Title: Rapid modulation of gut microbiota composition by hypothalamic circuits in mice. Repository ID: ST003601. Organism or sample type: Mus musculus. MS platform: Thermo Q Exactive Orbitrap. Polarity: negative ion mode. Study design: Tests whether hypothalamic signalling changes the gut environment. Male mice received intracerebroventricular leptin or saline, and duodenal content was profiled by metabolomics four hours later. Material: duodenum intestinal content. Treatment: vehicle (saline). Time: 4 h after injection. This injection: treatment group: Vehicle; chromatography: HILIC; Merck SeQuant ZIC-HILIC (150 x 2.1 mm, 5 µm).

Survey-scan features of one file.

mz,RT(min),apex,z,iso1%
261.1315,11.30,1.0e7,-,-
176.0686,11.30,2.8e6,-,-
198.0504,11.30,1.2e6,-,-
131.0605,11.30,1.2e6,-,-
110.9866,11.36,1.2e7,-,-
78.9594,11.36,1.7e6,-,-
159.0787,11.41,2.5e6,-,-
93.0088,11.41,2.0e6,-,-
108.0137,11.46,3.5e6,-,-
61.9883,11.46,2.5e6,-,-
80.9753,11.46,1.3e6,-,-
146.0472,11.51,7.9e7,1,6
128.0367,11.51,4.6e6,-,-
236.0156,11.57,4.3e6,-,-
214.0340,11.57,4.3e6,-,-
371.9904,11.57,1.3e6,-,-
168.0289,11.57,9.5e5,-,-
112.9870,11.62,2.1e8,1,2
248.9607,11.62,4.8e7,1,4
180.9741,11.62,4.7e7,1,3
316.9483,11.62,3.0e7,1,5
306.0767,11.62,9.1e6,1,9
328.0587,11.62,6.5e6,-,-
396.0465,11.62,3.7e6,-,-
464.0336,11.62,1.3e6,-,-
91.0044,11.68,1.8e8,-,-
384.9358,11.68,1.6e7,1,6
452.9229,11.68,9.0e6,1,7
520.9097,11.68,5.5e6,1,9
588.8981,11.68,3.4e6,1,10
656.8863,11.68,1.9e6,1,11
112.9829,11.68,1.5e6,-,-
112.9903,11.68,1.3e6,-,-
724.8745,11.68,1.0e6,1,15
112.9911,11.73,1.3e6,-,-
225.0622,11.73,1.3e6,-,-
112.0530,11.78,2.0e6,-,-
134.0485,11.78,1.2e6,-,-
112.9837,11.78,1.0e6,-,-
145.0630,11.83,7.1e6,1,5
